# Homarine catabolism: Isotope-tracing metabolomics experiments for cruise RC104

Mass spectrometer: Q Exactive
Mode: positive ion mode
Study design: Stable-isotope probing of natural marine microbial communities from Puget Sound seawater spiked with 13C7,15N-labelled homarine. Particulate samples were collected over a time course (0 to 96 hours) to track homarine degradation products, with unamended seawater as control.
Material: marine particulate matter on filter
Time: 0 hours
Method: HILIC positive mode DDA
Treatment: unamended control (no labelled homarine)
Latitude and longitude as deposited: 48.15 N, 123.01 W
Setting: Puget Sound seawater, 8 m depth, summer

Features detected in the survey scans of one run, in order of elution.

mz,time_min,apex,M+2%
135.0694,10.27,2.3e4,-
105.0904,10.27,1.9e4,-
143.0300,10.27,1.7e4,-
90.0611,10.27,1.6e4,-
159.0303,10.27,1.5e4,-
124.0064,10.27,1.5e4,-
397.0442,10.27,1.3e4,-
123.6886,10.27,1.1e4,-
212.0738,10.27,9.7e3,-
117.0660,10.27,9.0e3,-
442.0592,10.29,4.1e4,-
603.0657,10.29,3.4e4,-
503.0505,10.29,2.8e4,-
114.0552,10.29,2.8e4,-
660.0629,10.29,2.5e4,-
341.0448,10.29,2.5e4,-
83.5364,10.29,2.1e4,-
213.0942,10.29,1.4e4,-
310.5496,10.29,1.4e4,-
365.5499,10.29,1.4e4,-
878.0663,10.29,1.3e4,-
743.0943,10.29,1.3e4,-
135.0716,10.29,1.2e4,-
611.0529,10.29,1.0e4,-
89.0602,10.29,1.0e4,-
129.0930,10.29,8.8e3,-
185.9804,10.31,3.9e4,-
419.5515,10.31,3.2e4,-
389.0559,10.31,3.0e4,-
662.0592,10.31,2.3e4,-
84.0578,10.31,2.3e4,-
135.1936,10.31,2.0e4,-
819.0716,10.31,1.9e4,-
554.5557,10.31,1.5e4,-
168.9539,10.33,4.2e4,-
720.0187,10.33,3.6e4,-
344.0410,10.33,2.7e4,-
722.0154,10.33,2.3e4,-
870.0785,10.33,2.3e4,-
138.0219,10.33,1.4e4,-
551.5592,10.33,1.2e4,-
873.5729,10.33,1.2e4,-
107.0606,10.33,1.1e4,-
716.0246,10.34,3.4e4,-
135.1299,10.34,2.7e4,-
289.0408,10.34,2.3e4,-
223.9541,10.34,1.7e4,-
182.9871,10.34,1.6e4,-
184.9841,10.34,1.4e4,-
135.1015,10.34,1.2e4,-
208.1694,10.34,8.0e3,-
658.0653,10.37,3.6e4,-
101.0713,10.37,3.1e4,-
99.0557,10.37,1.6e4,-
392.0511,10.37,1.5e4,-
129.4461,10.37,1.4e4,-
238.9835,10.37,1.3e4,-
127.0502,10.37,1.1e4,-
557.0525,10.39,2.9e4,-
71.0377,10.39,2.4e4,-
84.0578,10.39,2.2e4,-
337.0510,10.39,2.0e4,-
553.5569,10.39,1.9e4,-
227.1752,10.39,1.5e4,-
172.1524,10.39,1.5e4,-
600.0194,10.39,1.2e4,-
95.0495,10.41,2.5e4,-
708.0724,10.41,1.9e4,-
185.1284,10.41,1.6e4,-
199.0045,10.41,1.4e4,-
74.0329,10.41,1.3e4,-
181.9988,10.41,1.1e4,-
262.1455,10.41,9.5e3,-
871.0773,10.43,4.2e4,-
178.1225,10.43,2.6e4,-
117.9546,10.43,2.5e4,-
313.5453,10.43,1.8e4,-
214.0172,10.43,1.1e4,-
869.0799,10.43,9.8e3,-
359.5080,10.43,8.6e3,-
606.0609,10.46,4.1e4,-
171.9943,10.46,2.3e4,-
88.0398,10.46,1.4e4,-
222.1157,10.46,1.4e4,-
206.9870,10.46,1.3e4,-
421.5482,10.46,1.1e4,-
183.9958,10.46,1.0e4,-
345.0023,10.46,1.0e4,-
226.1912,10.48,2.9e4,-
246.1334,10.48,2.8e4,-
165.1466,10.48,1.3e4,-
202.0033,10.48,1.2e4,-
128.0706,10.48,1.1e4,-
141.1386,10.48,1.1e4,-
97.0400,10.48,9.8e3,-
209.9805,10.50,3.5e4,-
199.0138,10.50,2.7e4,-
105.0450,10.50,2.4e4,-
179.1465,10.50,2.2e4,-
129.1022,10.50,1.5e4,-
162.1276,10.50,1.2e4,-
158.1175,10.50,1.2e4,-
256.1654,10.50,7.6e3,-
215.0889,10.52,2.1e4,-
187.1440,10.52,1.5e4,-
131.0815,10.52,7.6e3,-
144.0654,10.54,4.5e4,-
151.0422,10.54,2.0e4,-
242.2224,10.54,1.4e4,-
157.1698,10.54,1.2e4,-
115.0949,10.54,8.8e3,-
724.0129,10.54,8.4e3,-
214.9424,10.54,7.2e3,-
95.0495,10.56,2.7e4,-
193.0892,10.56,1.7e4,-
144.0042,10.56,1.7e4,-
277.9059,10.56,1.1e4,-
220.9607,10.56,8.6e3,-
211.9776,10.56,7.5e3,-
300.1649,10.58,4.0e4,-
221.9570,10.58,4.0e4,-
98.0604,10.58,2.7e4,-
174.9879,10.58,2.3e4,-
184.9673,10.58,2.1e4,-
97.0288,10.58,2.1e4,-
174.0104,10.58,1.4e4,-
85.0289,10.58,1.4e4,-
230.2476,10.58,1.0e4,-
187.9775,10.58,9.1e3,-
551.5595,10.58,8.5e3,-
202.0406,10.60,1.7e4,-
163.0600,10.60,1.4e4,-
234.9894,10.60,1.2e4,-
313.0531,10.60,9.8e3,-
181.9988,10.60,9.6e3,-
188.1279,10.60,9.3e3,-
65.0267,10.60,8.8e3,-
169.0276,10.63,2.7e4,-
182.9703,10.63,2.0e4,-
166.0531,10.63,1.9e4,-
106.0421,10.63,1.2e4,-
200.0011,10.63,1.1e4,-
186.9645,10.63,9.3e3,-
329.1339,10.65,3.7e4,-
176.9915,10.65,1.8e4,-
191.1105,10.65,1.4e4,-
202.1072,10.65,1.2e4,-
133.9680,10.65,1.1e4,-
183.0300,10.65,9.2e3,-
713.5657,10.67,7.6e3,-
231.1701,10.70,2.6e4,-
236.9865,10.70,2.0e4,-
186.9711,10.70,1.5e4,-
600.0186,10.72,8.6e3,-
167.1541,10.72,7.7e3,-
208.1694,10.72,6.8e3,-
84.0579,10.75,2.2e4,-
112.0759,10.75,1.6e4,-
187.9841,10.75,1.3e4,-
174.0039,10.75,1.1e4,-
204.1229,10.77,4.3e4,-
360.5067,10.77,9.2e3,-
202.9592,10.77,7.2e3,-
134.0811,10.79,1.9e4,-
140.0106,10.79,1.1e4,-
359.5079,10.79,9.8e3,-
290.2686,10.79,9.3e3,-
160.9767,10.79,8.7e3,-
269.0267,10.79,8.2e3,-
112.0952,10.81,4.3e4,-
98.9845,10.81,3.6e4,-
188.9681,10.81,1.2e4,-
201.1232,10.81,9.3e3,-
601.0177,10.81,8.5e3,-
234.1334,10.81,6.8e3,-
88.1125,10.81,6.7e3,-
170.9576,10.83,4.4e4,-
84.0576,10.83,1.6e4,-
164.0916,10.86,4.0e4,-
147.0763,10.86,1.2e4,-
260.9869,10.86,9.2e3,-
230.2476,10.86,8.5e3,-
213.0944,10.86,8.4e3,-
99.5315,10.86,8.1e3,-
95.0859,10.86,7.6e3,-
354.0884,10.88,9.4e3,-
212.0738,10.88,9.0e3,-
144.0516,10.88,6.6e3,-
267.9264,10.90,1.6e4,-
202.9593,10.90,9.2e3,-
112.0620,10.90,7.6e3,-
185.1284,10.92,1.2e4,-
244.1177,10.92,9.4e3,-
275.1347,10.92,8.8e3,-
290.9297,10.95,2.3e4,-
84.0579,10.95,2.1e4,-
315.8796,10.95,1.5e4,-
203.0431,10.95,1.3e4,-
104.0372,10.95,1.1e4,-
387.8459,10.95,8.3e3,-
